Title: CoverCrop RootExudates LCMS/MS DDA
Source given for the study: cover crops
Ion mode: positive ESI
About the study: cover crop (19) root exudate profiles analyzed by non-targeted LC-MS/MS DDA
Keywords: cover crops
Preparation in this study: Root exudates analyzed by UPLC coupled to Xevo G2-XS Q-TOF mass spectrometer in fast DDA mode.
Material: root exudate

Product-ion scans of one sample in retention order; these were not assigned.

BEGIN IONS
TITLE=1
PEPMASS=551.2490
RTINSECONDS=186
354.194 100
534.267 94
533.284 93
355.208 70
533.245 70
182.101 61
207.076 61
493.229 61
157.107 54
252.097 48
491.122 48
231.106 47
172.128 44
354.181 42
114.107 41
355.232 41
354.215 38
521.510 37
205.051 36
218.166 35
503.259 34
423.151 33
325.117 32
131.134 31
70.066 29
266.187 29
379.076 29
390.240 29
END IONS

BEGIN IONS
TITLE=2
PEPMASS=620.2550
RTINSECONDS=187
561.199 100
503.249 40
543.175 16
397.094 11
544.205 10
153.070 9
562.190 8
562.224 8
202.118 8
225.079 8
543.198 7
562.208 7
459.210 7
603.257 7
375.127 6
233.075 5
477.229 5
469.244 5
473.245 5
590.091 5
320.092 5
391.156 5
516.224 5
124.062 4
178.088 4
428.149 4
560.255 4
268.142 4
END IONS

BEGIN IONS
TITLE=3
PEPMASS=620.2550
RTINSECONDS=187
561.195 100
562.204 27
503.241 13
286.139 12
441.149 10
381.139 10
504.248 9
399.151 9
543.180 8
558.208 8
460.153 8
380.085 7
403.223 6
541.151 6
567.219 6
315.042 6
578.273 6
483.178 5
604.160 5
607.767 5
399.184 5
469.238 5
267.167 5
342.212 5
441.123 5
481.586 5
500.268 5
513.179 5
END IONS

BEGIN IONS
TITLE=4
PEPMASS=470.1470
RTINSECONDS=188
162.037 100
453.338 8
357.281 6
197.080 5
327.157 5
331.130 4
344.326 4
452.228 4
175.120 4
343.310 4
256.117 4
406.230 3
163.046 3
213.201 3
99.047 3
426.255 3
184.074 3
452.252 3
273.162 3
163.039 3
133.072 3
300.106 3
410.127 3
199.092 3
118.068 3
146.057 2
86.103 2
324.070 2
END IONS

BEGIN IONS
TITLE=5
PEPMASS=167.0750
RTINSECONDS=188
84.960 100
84.964 43
167.074 41
152.063 21
140.057 19
77.038 15
91.052 15
121.110 14
121.071 13
103.053 11
79.056 9
80.056 9
91.057 9
121.065 8
85.945 8
138.960 7
138.084 7
77.044 7
123.070 6
126.045 6
107.089 6
81.070 6
85.908 6
85.961 6
94.034 6
106.076 6
115.057 6
77.034 6
END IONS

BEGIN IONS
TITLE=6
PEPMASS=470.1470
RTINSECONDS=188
162.036 100
162.044 37
163.042 19
453.348 8
452.377 7
210.149 7
127.039 5
85.028 5
244.200 5
175.116 4
357.288 4
250.164 4
319.163 4
454.351 4
245.142 4
363.223 4
324.092 4
424.226 4
109.042 4
197.106 4
239.112 3
395.147 3
145.049 3
425.170 3
241.163 3
118.064 3
311.046 3
326.282 3
END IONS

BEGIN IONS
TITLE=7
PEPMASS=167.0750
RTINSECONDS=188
84.959 100
167.074 30
77.041 17
149.092 12
139.052 12
123.071 11
152.060 11
91.058 10
117.056 10
79.055 8
165.068 8
78.047 8
91.067 7
121.035 7
77.036 6
105.037 6
152.065 5
121.065 5
153.058 5
81.066 5
115.053 4
85.889 4
97.934 4
123.065 4
93.071 4
107.065 4
111.056 4
119.083 4
END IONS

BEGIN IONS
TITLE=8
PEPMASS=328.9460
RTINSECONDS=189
147.023 100
203.010 91
101.018 89
171.023 72
217.025 68
186.009 56
205.009 53
173.036 44
217.036 40
153.016 25
131.002 24
205.021 23
159.004 20
186.022 18
173.047 17
127.034 17
204.022 17
187.011 16
208.024 14
73.028 13
218.035 12
101.027 12
136.077 11
208.952 11
172.024 11
128.070 11
158.100 11
115.101 10
END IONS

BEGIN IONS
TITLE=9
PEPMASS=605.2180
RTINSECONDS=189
195.066 100
225.076 15
232.143 15
224.067 13
373.185 12
531.216 10
475.763 9
514.103 9
382.171 8
461.206 8
221.079 7
531.100 7
543.192 7
560.640 7
129.106 7
254.959 7
394.121 6
451.234 6
463.071 6
546.150 6
173.105 6
473.219 6
116.073 6
265.104 6
431.191 5
442.730 5
284.156 5
326.089 5
END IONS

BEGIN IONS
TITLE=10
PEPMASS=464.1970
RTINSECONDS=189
195.066 100
447.231 31
393.233 28
393.253 24
405.252 23
464.190 21
301.160 20
360.104 19
318.126 17
151.042 16
447.173 14
446.270 14
303.055 13
297.126 12
131.080 12
267.091 11
264.118 11
405.235 11
395.163 11
175.128 10
247.175 10
433.690 10
405.135 10
150.097 10
255.067 10
280.152 10
335.221 9
112.119 9
END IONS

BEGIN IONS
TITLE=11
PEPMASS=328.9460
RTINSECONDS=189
147.024 100
171.025 93
203.011 85
101.020 63
205.009 62
101.013 38
217.027 36
127.038 31
159.007 30
147.035 30
186.008 29
172.026 25
110.941 21
123.082 20
205.022 20
217.035 20
101.027 19
173.033 19
249.002 18
173.041 17
158.011 17
159.016 16
112.114 16
169.059 15
141.113 14
157.006 14
227.115 13
208.967 12
END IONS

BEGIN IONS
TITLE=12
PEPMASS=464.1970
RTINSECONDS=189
195.063 100
393.253 42
303.055 33
405.247 22
407.201 19
393.239 19
464.195 18
265.082 16
429.242 16
128.046 15
298.120 13
153.045 13
304.065 12
205.087 11
244.977 10
403.226 10
156.044 10
196.069 10
373.117 10
233.052 9
302.191 9
418.181 9
72.086 9
122.022 9
171.115 9
151.043 9
174.078 8
405.181 8
END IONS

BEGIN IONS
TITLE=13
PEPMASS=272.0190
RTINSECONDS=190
226.046 100
227.049 14
244.060 9
200.029 9
142.054 5
190.114 5
228.068 4
258.124 4
227.060 4
244.046 4
229.060 4
228.050 3
168.062 3
182.070 3
120.090 2
183.083 2
109.063 2
180.085 2
END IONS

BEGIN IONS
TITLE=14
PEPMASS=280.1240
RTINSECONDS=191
221.082 100
177.055 49
145.029 39
117.035 8
206.056 7
222.087 6
202.048 5
201.056 4
146.036 3
149.060 2
89.039 2
222.100 2
178.064 2
END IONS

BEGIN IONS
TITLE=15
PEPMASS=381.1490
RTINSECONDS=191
207.068 100
364.152 50
149.025 43
288.103 36
322.126 35
70.067 34
260.102 33
91.053 26
113.074 25
288.081 22
130.091 18
149.033 17
263.098 16
208.070 15
245.091 15
303.136 14
152.038 14
336.185 13
244.084 13
91.060 13
159.073 13
321.140 12
323.146 10
224.095 10
242.093 10
112.084 9
220.102 9
337.198 9
END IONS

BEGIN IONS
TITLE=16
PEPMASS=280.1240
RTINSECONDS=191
221.082 100
177.056 55
145.034 27
145.025 21
202.050 7
117.036 6
178.059 5
201.045 4
199.072 3
190.159 3
191.167 2
206.053 2
206.065 2
218.169 2
149.061 2
END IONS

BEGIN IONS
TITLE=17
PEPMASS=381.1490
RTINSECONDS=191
207.068 100
322.133 43
288.100 29
364.153 28
149.022 22
149.029 18
246.072 14
321.146 12
276.124 12
208.073 12
260.117 11
264.082 10
70.070 9
265.095 9
159.077 8
260.101 8
91.054 7
121.030 7
303.134 7
323.129 7
306.114 7
246.083 6
84.081 6
95.068 6
289.105 6
245.088 6
242.097 5
264.094 5
END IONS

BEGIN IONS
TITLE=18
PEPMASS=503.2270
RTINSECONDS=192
177.056 100
306.169 49
325.107 23
438.205 20
131.130 18
114.105 15
355.120 14
145.027 10
157.108 9
455.238 8
179.070 7
260.136 7
201.057 7
178.058 6
246.111 5
325.123 5
149.063 5
115.090 5
439.202 5
373.133 5
305.170 5
326.113 4
455.222 4
246.124 4
175.041 4
306.062 4
439.218 4
337.110 4
END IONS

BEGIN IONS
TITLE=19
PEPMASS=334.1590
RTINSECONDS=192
160.076 100
145.056 53
117.056 16
219.157 10
128.052 9
117.062 7
70.064 7
111.061 6
187.086 5
235.184 5
146.056 5
179.109 5
316.200 4
130.064 4
136.039 4
160.039 4
277.060 4
316.148 4
128.068 4
148.066 4
190.062 4
291.183 4
176.108 4
146.080 4
132.045 3
161.076 3
243.138 3
245.981 3
END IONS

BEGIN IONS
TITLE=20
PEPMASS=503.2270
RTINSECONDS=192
177.056 100
306.168 25
325.107 18
438.203 14
355.117 12
305.160 10
114.103 9
152.071 8
157.111 8
145.029 8
306.064 6
288.130 6
131.132 5
131.125 5
179.069 5
201.058 5
307.176 5
246.112 4
337.112 4
306.054 4
443.220 4
260.135 4
260.148 3
455.232 3
305.084 3
152.083 3
115.091 3
439.211 3
END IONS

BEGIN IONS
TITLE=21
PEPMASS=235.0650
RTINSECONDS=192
162.130 100
145.077 67
218.155 34
115.057 32
160.112 31
106.066 28
150.961 27
135.111 25
121.091 24
164.114 22
80.055 20
154.124 20
91.054 20
116.023 18
117.064 17
86.066 17
108.046 17
154.097 17
105.065 15
127.053 14
174.130 14
110.013 14
146.098 13
132.078 13
176.121 13
117.982 12
144.046 12
91.059 12
END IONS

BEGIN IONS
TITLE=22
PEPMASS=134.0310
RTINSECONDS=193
116.049 100
89.042 31
116.060 23
77.040 12
117.052 10
91.055 10
77.046 5
92.064 5
117.059 4
120.071 4
104.050 3
119.073 3
90.042 3
98.018 2
117.043 2
118.063 2
END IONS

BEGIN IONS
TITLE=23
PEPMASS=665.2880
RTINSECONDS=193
374.139 100
422.156 81
193.095 73
545.575 64
341.152 58
454.131 58
254.124 55
659.286 53
246.199 52
381.126 52
307.186 50
311.172 50
442.197 48
605.630 47
175.115 45
408.281 45
555.099 42
113.056 41
598.745 41
601.271 41
149.056 39
229.104 39
229.127 39
490.256 39
611.222 39
657.836 39
263.153 37
351.121 37
END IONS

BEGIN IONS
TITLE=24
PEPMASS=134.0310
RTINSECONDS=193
116.050 100
89.037 14
117.058 11
91.053 6
106.066 5
89.044 5
63.021 4
77.034 3
105.060 3
90.048 3
106.071 2
119.060 2
69.977 2
107.052 2
END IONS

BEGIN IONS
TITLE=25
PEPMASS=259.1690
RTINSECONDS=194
196.133 100
242.173 25
132.975 20
245.138 16
214.144 15
142.059 14
99.098 12
174.012 12
166.135 12
242.188 12
243.170 11
152.106 11
81.073 10
95.085 9
178.078 9
136.073 9
161.079 9
246.082 9
121.089 8
137.052 8
215.147 8
124.106 8
133.978 8
147.113 8
225.077 8
170.151 7
245.148 7
224.175 7
END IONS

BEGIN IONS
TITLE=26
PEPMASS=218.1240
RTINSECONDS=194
121.091 100
136.076 97
115.018 69
160.115 51
198.143 39
172.115 38
77.041 38
136.910 23
200.143 20
174.124 20
144.084 19
97.063 18
160.072 17
190.159 17
128.065 17
125.078 17
161.109 16
134.100 16
159.092 15
138.083 15
132.083 15
176.112 14
177.055 14
131.074 14
94.062 14
162.036 14
202.042 14
145.085 13
END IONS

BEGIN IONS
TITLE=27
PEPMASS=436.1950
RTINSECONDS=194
265.087 100
187.041 74
301.153 33
348.122 30
172.146 28
237.098 20
161.099 18
266.088 18
219.083 17
154.972 15
302.160 15
155.115 15
58.071 14
155.107 13
337.019 13
128.077 12
141.067 12
237.086 11
358.137 11
110.077 11
209.073 11
281.149 11
172.137 10
258.112 10
261.124 10
205.147 10
226.091 10
166.083 10
END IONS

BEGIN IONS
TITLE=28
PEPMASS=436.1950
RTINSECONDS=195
265.083 100
265.094 86
187.039 78
348.131 68
301.159 49
155.115 46
172.143 43
165.083 41
436.201 41
281.146 34
237.095 34
244.098 24
323.164 24
155.127 23
266.087 21
156.076 20
337.011 20
337.044 20
171.125 19
110.078 15
173.131 15
419.187 15
115.134 15
275.151 15
107.045 14
201.073 14
372.187 14
124.050 13
END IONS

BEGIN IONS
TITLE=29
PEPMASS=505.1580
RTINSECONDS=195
170.082 100
152.071 71
146.060 39
487.171 32
174.056 24
134.060 12
488.174 8
192.062 5
124.076 5
192.073 4
469.167 4
279.118 4
106.065 4
279.107 3
171.091 3
128.048 3
109.029 3
147.065 2
136.074 2
487.201 2
325.117 2
171.083 2
175.057 2
END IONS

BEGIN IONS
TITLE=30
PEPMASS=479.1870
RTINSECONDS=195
251.101 100
452.362 10
252.099 8
147.052 8
191.068 8
225.077 7
382.110 5
397.153 4
234.076 4
222.116 4
246.110 4
234.091 3
156.075 3
461.255 3
421.159 3
205.105 3
389.139 3
369.079 3
443.118 3
169.089 2
201.026 2
302.031 2
475.088 2
271.184 2
341.224 2
353.147 2
395.680 2
140.121 2
END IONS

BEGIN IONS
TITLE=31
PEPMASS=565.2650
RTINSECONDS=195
472.195 100
249.001 96
175.120 86
547.096 66
358.226 59
225.109 54
400.158 53
228.150 52
272.015 52
316.200 50
530.204 49
262.094 48
295.162 48
439.691 48
354.229 47
368.142 47
449.147 46
101.102 45
305.042 45
114.100 44
223.110 43
530.286 41
548.222 41
414.194 39
530.251 38
321.191 36
334.191 35
339.160 34
END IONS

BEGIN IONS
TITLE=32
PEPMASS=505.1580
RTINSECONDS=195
170.081 100
152.071 68
146.060 42
487.175 31
174.057 24
134.059 13
192.069 12
279.114 7
124.078 5
488.180 5
469.154 5
153.075 4
325.121 3
106.063 3
280.123 3
134.069 3
171.088 3
451.156 3
318.099 2
127.040 2
488.159 2
END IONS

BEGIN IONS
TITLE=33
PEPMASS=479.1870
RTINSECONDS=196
251.100 100
191.074 14
191.064 10
438.939 8
227.176 7
419.174 7
433.262 6
252.097 6
252.109 5
192.075 5
415.098 5
239.193 5
283.153 4
147.051 4
146.109 4
409.672 4
139.090 4
268.177 4
421.174 4
174.092 4
225.084 4
461.217 4
260.094 4
425.213 4
234.073 4
360.170 4
217.114 3
317.074 3
END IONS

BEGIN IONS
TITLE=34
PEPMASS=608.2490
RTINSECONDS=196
221.078 100
251.090 85
549.205 58
549.183 24
343.118 16
187.084 15
222.085 15
549.317 15
309.155 11
225.094 11
176.136 11
550.196 10
536.189 9
510.216 9
169.102 9
480.251 8
294.135 8
428.203 8
195.066 8
393.064 8
587.219 8
380.208 8
385.099 8
482.874 7
590.245 7
175.129 7
332.151 7
482.154 7
END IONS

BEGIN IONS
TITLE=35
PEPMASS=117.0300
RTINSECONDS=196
89.038 100
90.047 69
91.054 41
89.045 40
115.054 20
77.038 10
115.048 5
77.044 3
58.055 3
51.022 2
58.066 2
92.057 2
END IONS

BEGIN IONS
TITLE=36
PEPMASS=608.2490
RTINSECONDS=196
251.093 100
549.193 23
221.087 19
608.243 16
195.068 10
221.074 9
342.146 8
310.161 8
408.276 7
549.177 7
263.140 6
447.131 6
306.999 5
348.159 5
303.072 5
565.216 5
550.184 5
142.937 5
564.229 5
381.069 4
444.012 4
153.054 4
523.287 4
573.260 4
353.227 4
428.149 4
171.126 4
214.059 4
END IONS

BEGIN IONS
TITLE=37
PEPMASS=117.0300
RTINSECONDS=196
89.039 100
90.046 38
115.056 17
77.038 9
91.055 9
58.070 3
END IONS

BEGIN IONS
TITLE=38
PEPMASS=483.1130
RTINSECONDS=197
251.107 100
255.089 92
251.097 71
175.120 56
376.101 51
191.069 42
123.052 33
255.114 28
283.214 27
324.145 25
283.110 24
466.166 24
239.138 23
298.206 22
208.071 21
303.212 20
452.243 20
137.087 20
147.057 20
184.071 20
224.137 20
292.079 19
207.100 19
424.163 19
466.199 19
356.171 18
252.119 18
255.075 18
END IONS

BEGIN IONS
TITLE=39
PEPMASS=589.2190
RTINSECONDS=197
195.065 100
360.103 11
443.155 8
342.096 7
248.132 5
443.114 5
175.126 4
290.211 4
196.064 4
254.150 4
572.339 4
526.216 4
428.198 3
581.194 3
571.247 3
331.062 3
300.093 3
473.728 3
418.267 3
546.279 3
357.182 3
242.048 2
542.201 2
570.251 2
135.042 2
147.074 2
367.138 2
217.090 2
END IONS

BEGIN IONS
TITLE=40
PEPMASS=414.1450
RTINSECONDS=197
175.125 100
303.200 93
357.019 90
115.046 73
130.106 73
214.098 56
298.159 52
327.134 51
187.068 49
220.107 49
268.101 49
280.146 47
357.004 47
142.096 46
152.035 46
190.091 44
112.118 42
341.149 42
356.092 41
186.062 40
129.075 38
163.115 38
241.163 38
396.166 38
158.091 37
220.086 37
295.110 37
169.083 36
END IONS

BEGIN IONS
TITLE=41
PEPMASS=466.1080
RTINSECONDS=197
181.049 100
124.040 30
385.969 25
268.084 16
385.981 11
182.054 9
251.118 9
155.070 9
239.093 8
304.164 8
406.247 7
125.047 7
106.026 6
383.973 6
449.151 6
242.006 6
133.061 5
175.112 5
298.003 5
124.047 5
174.068 5
336.135 5
422.272 5
220.959 5
240.115 5
251.076 5
393.154 5
407.126 5
END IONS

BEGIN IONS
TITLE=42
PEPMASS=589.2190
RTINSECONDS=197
195.066 100
196.071 8
360.101 5
427.212 4
397.928 3
222.133 3
342.107 3
112.094 2
433.002 2
227.081 2
427.168 2
285.155 2
266.005 2
426.162 2
211.078 2
394.064 2
END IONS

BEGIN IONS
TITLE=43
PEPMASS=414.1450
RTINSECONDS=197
155.020 100
299.115 91
368.174 78
185.045 74
235.094 68
127.091 66
175.123 66
258.157 59
361.186 59
172.063 56
337.042 54
396.237 54
200.131 53
112.085 52
162.059 52
110.074 51
325.166 51
397.203 51
240.119 49
247.099 47
145.048 46
147.077 46
308.096 46
355.232 46
357.018 45
69.042 43
175.113 41
136.113 40
END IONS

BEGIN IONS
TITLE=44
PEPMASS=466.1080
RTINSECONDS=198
181.051 100
385.967 16
124.041 15
383.976 13
268.083 10
175.118 8
252.140 8
130.054 7
116.058 7
251.984 7
449.228 7
394.251 6
106.030 6
339.987 6
166.051 6
142.997 6
234.157 5
146.060 5
305.170 5
383.958 5
431.179 5
196.071 5
140.048 5
405.185 5
124.073 5
195.122 5
446.274 5
385.990 5
END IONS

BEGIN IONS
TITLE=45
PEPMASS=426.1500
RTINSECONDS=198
340.099 100
114.056 28
342.111 11
341.104 9
337.181 7
174.078 6
175.124 6
364.187 5
180.059 5
154.052 5
91.053 5
409.161 5
180.067 4
207.060 4
204.104 4
162.104 3
318.119 3
149.021 3
120.087 3
104.030 3
342.127 3
380.225 3
409.197 3
270.001 3
394.679 3
282.094 3
172.062 3
280.117 3
END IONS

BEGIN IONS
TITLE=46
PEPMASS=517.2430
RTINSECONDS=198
517.239 100
177.058 34
285.139 30
204.986 27
254.172 24
246.087 24
387.106 22
167.033 21
397.190 21
263.973 19
306.703 19
324.091 17
500.203 17
375.174 16
383.001 16
425.213 16
178.061 15
175.123 14
414.217 14
160.072 14
319.177 13
351.097 13
383.109 13
325.098 13
201.052 12
500.291 12
235.135 12
428.219 12
END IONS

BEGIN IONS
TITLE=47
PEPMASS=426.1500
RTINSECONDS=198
340.100 100
114.057 10
342.114 6
341.104 6
180.064 6
149.025 6
341.116 5
385.970 4
282.096 3
104.029 3
128.071 3
279.985 3
114.094 3
115.057 2
91.058 2
152.059 2
418.103 2
289.084 2
272.135 2
342.133 2
342.154 2
390.170 2
255.156 2
194.055 2
174.084 2
146.091 2
END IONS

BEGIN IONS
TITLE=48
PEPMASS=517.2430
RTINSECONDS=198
156.083 100
175.119 94
371.004 80
177.053 76
371.029 75
274.132 73
243.109 62
383.107 59
267.119 56
204.980 55
357.111 47
443.143 47
201.057 45
167.044 44
367.201 43
302.146 42
404.249 42
180.074 41
232.028 41
290.168 41
264.153 40
155.076 39
166.104 37
246.124 37
461.240 37
355.126 37
128.119 36
491.240 36
END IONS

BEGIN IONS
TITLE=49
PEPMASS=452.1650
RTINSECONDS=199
112.075 100
204.983 38
122.022 27
140.067 19
140.076 16
352.998 16
94.032 15
158.077 15
158.087 14
109.033 13
204.971 10
122.031 10
205.985 9
277.114 9
120.081 8
291.961 8
70.062 7
208.098 7
108.082 7
321.137 7
373.198 7
278.999 7
300.163 7
222.150 7
216.112 7
159.091 7
224.141 7
203.056 6
END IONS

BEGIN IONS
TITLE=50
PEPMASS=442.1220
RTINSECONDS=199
212.111 100
240.055 97
130.086 95
131.091 95
397.070 95
146.065 94
155.080 88
157.099 86
240.140 82
251.103 79
272.058 77
123.066 73
201.123 72
112.087 70
381.744 70
86.063 68
86.096 68
162.107 67
127.057 65
389.109 65
299.193 64
425.342 64
308.128 62
313.783 62
281.156 61
322.033 61
214.121 59
306.145 59
END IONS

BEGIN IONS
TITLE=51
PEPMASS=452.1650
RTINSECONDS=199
204.984 100
112.078 87
122.025 26
342.114 23
140.070 22
204.998 17
266.103 15
436.208 14
140.033 13
434.200 12
408.260 11
409.273 11
311.168 11
380.270 10
254.187 10
201.048 10
219.986 10
291.082 10
435.160 10
104.110 9
193.096 9
306.116 9
326.293 9
353.010 9
170.098 8
350.214 8
97.030 7
209.074 7
END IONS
